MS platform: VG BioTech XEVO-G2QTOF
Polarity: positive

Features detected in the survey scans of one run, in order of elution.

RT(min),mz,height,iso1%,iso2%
13.12,147.930,1.8e2,-,-
13.12,137.961,1.2e2,-,-
13.13,156.965,3.6e2,-,-
13.14,154.965,3.6e2,-,-
13.14,193.925,1.9e2,-,-
13.14,180.991,1.9e2,-,-
13.14,114.971,1.8e2,-,-
13.14,275.888,1.6e2,-,-
13.14,183.980,1.5e2,-,-
13.15,220.428,1.6e2,-,-
13.15,113.016,1.4e2,-,-
13.16,195.990,2.4e2,-,-
13.16,145.956,1.9e2,-,-
13.16,138.980,1.1e2,-,-
13.17,156.972,1.1e2,-,-
13.18,183.989,2.7e2,-,-
13.18,111.969,1.9e2,-,-
13.19,143.960,3.8e2,-,-
13.19,126.969,2.5e2,-,-
13.19,169.998,1.4e2,-,-
13.20,158.004,1.7e2,-,-
13.20,112.956,1.6e2,-,-
13.23,90.507,2.5e2,-,-
13.23,147.935,1.3e2,-,-
13.23,236.939,1.1e2,-,-
13.23,153.126,1.1e2,-,-
13.24,287.892,1.8e2,-,-
13.26,172.978,1.1e2,-,-
13.27,186.981,2.8e2,-,-
13.27,154.968,2.5e2,-,-
13.27,114.976,1.6e2,-,-
13.27,137.966,1.5e2,-,-
13.27,200.973,1.3e2,-,-
13.28,126.972,1.5e2,-,-
13.28,190.958,1.4e2,-,-
13.28,112.951,1.3e2,-,-
13.29,145.930,3.8e2,-,-
13.29,128.970,2.4e2,-,-
13.29,135.949,1.3e2,-,-
13.29,275.888,1.7e2,-,-
13.29,131.928,1.2e2,-,-
13.31,234.944,1.2e2,-,-
13.32,139.959,2.9e2,-,-
13.32,202.953,2.8e2,-,-
13.32,303.886,1.7e2,-,-
13.32,111.983,1.2e2,-,-
13.33,112.016,1.6e2,-,-
13.34,143.964,2.7e2,-,-
13.34,158.001,1.4e2,-,-
13.34,180.988,1.7e2,-,-
13.37,140.995,1.8e2,-,-
13.37,187.962,1.6e2,-,-
13.38,259.889,1.2e2,-,-
13.39,258.891,1.7e2,-,-
13.39,303.880,1.3e2,-,-
13.40,145.955,1.4e2,-,-
13.40,169.962,1.4e2,-,-
13.40,213.928,1.2e2,-,-
13.40,199.988,2.3e2,-,-
13.40,160.962,1.3e2,-,-
13.41,202.949,3.0e2,-,-
13.41,118.942,2.9e2,-,-
13.41,98.512,1.4e2,-,-
13.41,131.971,1.1e2,-,-
13.42,275.888,1.8e2,-,-
13.42,126.970,1.1e2,-,-
13.43,96.961,3.3e2,-,-
13.43,117.934,2.5e2,-,-
13.43,118.945,2.4e2,-,-
13.43,169.968,1.6e2,-,-
13.43,193.929,1.5e2,-,-
13.43,187.958,1.1e2,-,-
13.44,183.989,1.4e2,-,-
13.44,161.967,1.4e2,-,-
13.44,276.901,1.3e2,-,-
13.45,129.955,1.4e2,-,-
13.46,89.939,1.3e2,-,-
13.46,259.893,1.1e2,-,-
13.47,156.964,2.9e2,-,-
13.47,169.980,1.6e2,-,-
13.48,154.964,2.3e2,-,-
13.48,141.982,1.1e2,-,-
13.51,199.989,1.5e2,-,-
13.51,187.963,1.3e2,-,-
13.51,182.955,1.2e2,-,-
13.52,156.969,1.9e2,-,-
13.52,164.943,1.1e2,-,-
13.52,169.974,2.0e2,-,-
13.53,202.947,1.3e2,-,-
13.54,172.976,1.3e2,-,-
13.54,154.971,1.2e2,-,-
13.54,164.948,1.5e2,-,-
13.54,128.971,1.2e2,-,-
13.55,184.987,3.4e2,-,-
13.56,145.930,3.3e2,-,-
13.56,169.980,1.7e2,-,-
13.56,184.960,1.2e2,-,-
13.57,154.967,2.2e2,-,-
13.57,107.954,1.2e2,-,-
13.58,114.970,1.3e2,-,-
13.59,161.972,1.6e2,-,-
13.59,100.931,1.6e2,-,-
13.59,131.929,1.4e2,-,-
13.60,187.964,1.4e2,-,-
13.61,96.958,1.7e2,-,-
13.61,263.871,1.2e2,-,-
13.62,97.968,4.0e2,-,-
13.62,146.936,2.8e2,-,-
13.62,136.956,1.6e2,-,-
13.62,133.951,1.4e2,-,-
13.62,287.885,1.4e2,-,-
13.62,172.980,1.2e2,-,-
13.63,145.955,1.9e2,-,-
13.65,145.953,2.4e2,-,-
13.65,142.967,1.9e2,-,-
13.65,241.883,1.6e2,-,-
13.66,97.969,3.7e2,-,-
13.67,186.980,2.2e2,-,-
13.68,258.887,2.6e2,-,-
13.68,154.970,1.7e2,-,-
13.69,117.932,1.6e2,-,-
13.69,139.969,1.5e2,-,-
13.69,235.868,1.4e2,-,-
13.71,163.940,4.3e2,-,-
13.72,154.987,1.3e2,-,-
13.73,172.978,1.2e2,-,-
13.74,131.971,1.2e2,-,-
13.74,171.991,1.2e2,-,-
13.74,143.960,3.7e2,-,-
13.74,187.964,2.0e2,-,-
13.74,145.934,1.3e2,-,-
13.75,140.992,1.6e2,-,-
13.75,153.130,1.3e2,-,-
13.75,164.946,2.4e2,-,-
13.75,114.965,1.2e2,-,-
13.77,154.966,1.9e2,-,-
13.77,145.955,1.8e2,-,-
13.77,186.982,1.2e2,-,-
13.78,100.927,1.5e2,-,-
13.78,96.957,1.3e2,-,-
13.81,153.127,1.5e2,-,-
13.81,119.945,1.9e2,-,-
13.82,117.934,4.1e2,-,-
13.82,182.963,1.6e2,-,-
13.82,241.883,1.9e2,-,-
13.82,169.976,1.2e2,-,-
13.84,246.865,1.5e2,-,-
13.84,154.969,1.3e2,-,-
13.85,128.948,3.8e2,-,-
13.85,116.945,1.3e2,-,-
13.85,89.941,1.1e2,-,-
13.86,131.970,1.2e2,-,-
13.86,140.965,1.1e2,-,-
13.87,161.968,1.8e2,-,-
13.87,153.958,1.3e2,-,-
13.87,202.957,1.1e2,-,-
13.87,97.965,1.3e2,-,-
13.88,131.929,1.3e2,-,-
13.88,145.956,1.1e2,-,-
13.89,164.952,1.6e2,-,-
13.90,140.994,1.2e2,-,-
13.91,186.983,1.4e2,-,-
13.92,154.966,2.0e2,-,-
13.92,161.971,1.5e2,-,-
13.93,136.952,4.0e2,-,-
13.96,97.969,3.9e2,-,-
13.97,202.950,1.4e2,-,-
13.98,182.960,2.0e2,-,-
13.98,146.941,2.5e2,-,-
13.98,145.953,2.0e2,-,-
13.99,163.936,1.9e2,-,-
13.99,154.968,1.5e2,-,-
13.99,263.864,1.2e2,-,-
13.99,184.989,1.5e2,-,-
13.99,193.929,1.4e2,-,-
13.99,145.924,1.3e2,-,-
14.00,161.965,1.5e2,-,-
14.02,96.959,1.6e2,-,-
14.02,186.979,1.5e2,-,-
14.02,134.957,1.2e2,-,-
14.03,97.966,2.8e2,-,-
14.03,100.931,1.4e2,-,-
14.03,258.893,1.3e2,-,-
14.05,107.950,3.5e2,-,-
14.05,154.969,1.3e2,-,-
14.06,187.959,1.3e2,-,-
14.06,128.971,1.2e2,-,-
14.06,145.930,2.3e2,-,-
14.06,107.952,1.7e2,-,-
14.06,241.887,1.3e2,-,-
14.07,145.955,1.4e2,-,-
14.08,139.961,3.6e2,-,-
14.08,164.949,2.4e2,-,-
14.11,193.927,1.4e2,-,-
14.11,128.968,1.3e2,-,-
14.11,184.985,2.3e2,-,-
14.11,258.886,1.3e2,-,-
14.12,143.961,3.5e2,-,-
14.12,156.963,2.1e2,-,-
14.12,97.966,3.0e2,-,-
14.12,143.956,2.3e2,-,-
14.12,164.940,1.7e2,-,-
14.12,164.954,1.5e2,-,-
14.13,114.969,1.3e2,-,-
14.13,186.979,1.2e2,-,-
14.15,145.932,1.7e2,-,-
14.15,182.957,1.6e2,-,-
14.16,139.963,4.2e2,-,-
14.16,131.971,1.5e2,-,-
14.16,117.933,3.2e2,-,-
14.16,146.940,2.7e2,-,-
14.16,96.964,1.2e2,-,-
14.17,143.958,3.5e2,-,-
14.17,154.964,1.6e2,-,-
14.18,159.970,3.9e2,-,-
14.19,136.951,2.4e2,-,-
14.20,96.960,1.7e2,-,-
14.20,258.882,1.6e2,-,-
14.20,146.938,2.5e2,-,-
14.20,136.955,1.7e2,-,-
14.22,145.929,3.3e2,-,-
14.23,154.968,1.4e2,-,-
14.23,202.948,1.1e2,-,-
14.23,96.958,2.5e2,-,-
14.23,287.893,1.6e2,-,-
14.23,145.952,1.4e2,-,-
14.24,128.948,3.9e2,-,-
14.27,107.950,3.6e2,-,-
14.27,303.884,1.1e2,-,-
14.28,142.958,2.4e2,-,-
14.29,143.956,2.9e2,-,-
14.29,117.931,2.3e2,-,-
14.29,164.947,1.4e2,-,-
14.30,186.982,1.7e2,-,-
14.30,143.960,3.2e2,-,-
14.30,187.960,1.8e2,-,-
14.30,275.890,1.2e2,-,-
14.31,159.972,2.6e2,-,-
14.31,258.895,1.3e2,-,-
14.31,184.982,3.2e2,-,-
14.31,159.962,2.3e2,-,-
14.31,145.932,2.2e2,-,-
14.31,182.961,1.6e2,13,55
14.33,145.951,1.2e2,-,-
14.34,136.952,2.1e2,-,-
14.34,241.883,1.2e2,-,-
14.35,156.965,2.5e2,-,-
14.36,182.964,1.7e2,-,-
14.36,139.958,1.3e2,-,-
14.36,184.986,2.4e2,-,-
14.36,96.958,1.8e2,-,-
14.36,145.955,1.6e2,-,-
14.36,161.968,1.4e2,-,-
14.37,184.981,1.8e2,-,-
14.37,156.961,1.4e2,-,-
14.37,114.968,1.2e2,-,-
14.38,159.970,3.4e2,-,-
14.38,223.065,1.1e2,-,-
14.41,146.934,2.4e2,-,-
14.41,164.948,1.5e2,-,-
14.41,275.893,1.2e2,-,-
14.42,143.961,2.2e2,-,-
14.43,149.930,1.6e2,-,-
14.45,100.932,1.1e2,-,-
14.45,128.973,1.3e2,-,-
14.45,153.126,1.2e2,-,-
14.47,143.958,3.4e2,-,-
14.47,96.962,1.6e2,-,-
14.47,161.972,1.3e2,-,-
14.47,145.952,1.1e2,-,-
14.47,140.996,1.8e2,-,-
14.48,171.988,1.3e2,-,-
14.48,97.964,1.3e2,-,-
14.48,182.958,1.2e2,-,-
14.49,184.987,2.5e2,-,-
14.49,136.951,1.7e2,-,-
14.50,156.965,1.6e2,-,-
14.50,142.959,2.6e2,-,-
14.51,154.967,1.4e2,-,-
14.51,89.939,1.2e2,-,-
14.52,133.952,1.2e2,-,-
14.53,143.963,3.2e2,-,-
14.53,107.951,3.9e2,-,-
14.54,171.993,1.5e2,-,-
14.59,146.937,2.4e2,-,-
14.59,182.962,1.7e2,-,-
14.59,223.068,1.3e2,-,-
14.60,187.961,1.1e2,-,-
14.61,159.963,2.8e2,-,-
14.61,96.960,2.6e2,-,-
14.61,187.958,1.3e2,-,-
14.62,117.931,2.9e2,-,-
14.63,163.940,4.3e2,-,-
14.63,136.955,2.0e2,-,-
14.63,153.127,1.5e2,-,-
14.63,149.929,1.1e2,-,-
14.64,184.983,2.7e2,-,-
14.65,169.977,1.3e2,-,-
14.66,156.966,2.4e2,-,-
14.66,161.967,1.8e2,-,-
14.66,145.954,1.7e2,-,-
14.66,96.958,1.6e2,-,-
14.66,154.966,1.2e2,-,-
14.67,184.986,1.8e2,-,-
14.67,107.948,1.8e2,-,-
14.67,275.888,1.4e2,-,-
14.67,303.887,1.2e2,-,-
14.68,139.962,3.6e2,-,-
14.68,96.962,1.9e2,-,-
14.68,187.958,1.2e2,-,-
14.69,143.956,3.1e2,-,-
14.69,143.959,3.6e2,-,-
14.69,146.934,1.2e2,-,-
14.72,182.963,1.2e2,-,-
14.72,202.949,1.2e2,-,-
14.74,136.953,1.4e2,-,-
14.75,163.942,3.0e2,-,-
14.75,161.967,1.6e2,-,-
14.75,182.986,3.7e2,-,-
14.75,171.991,1.4e2,-,-
14.76,145.955,1.8e2,-,-
14.76,96.960,1.7e2,-,-
14.77,187.960,1.7e2,-,-
14.77,186.982,1.4e2,-,-
14.77,107.946,1.8e2,-,-
14.78,89.939,1.2e2,-,-
14.78,235.872,1.1e2,-,-
14.79,136.949,1.2e2,-,-
14.81,184.988,1.9e2,-,-
14.81,117.937,1.8e2,-,-
14.81,145.957,2.3e2,-,-
14.84,182.984,3.8e2,-,-
14.87,161.967,1.3e2,-,-
14.88,258.885,1.2e2,-,-
14.88,184.985,2.6e2,-,-
14.88,223.059,1.2e2,-,-
14.89,187.958,1.5e2,-,-
14.90,128.971,1.2e2,-,-
14.90,145.930,3.1e2,-,-
14.91,145.954,1.5e2,-,-
14.91,171.998,1.1e2,-,-
14.91,182.960,2.0e2,-,-
14.91,156.970,1.3e2,-,-
14.92,156.963,2.1e2,-,-
14.92,139.961,1.9e2,-,-
14.92,161.946,1.2e2,-,-
14.92,161.971,1.2e2,-,-
14.93,145.957,1.2e2,-,-
14.94,182.986,3.6e2,-,-
14.96,107.948,2.8e2,-,-
14.96,136.955,1.8e2,-,-
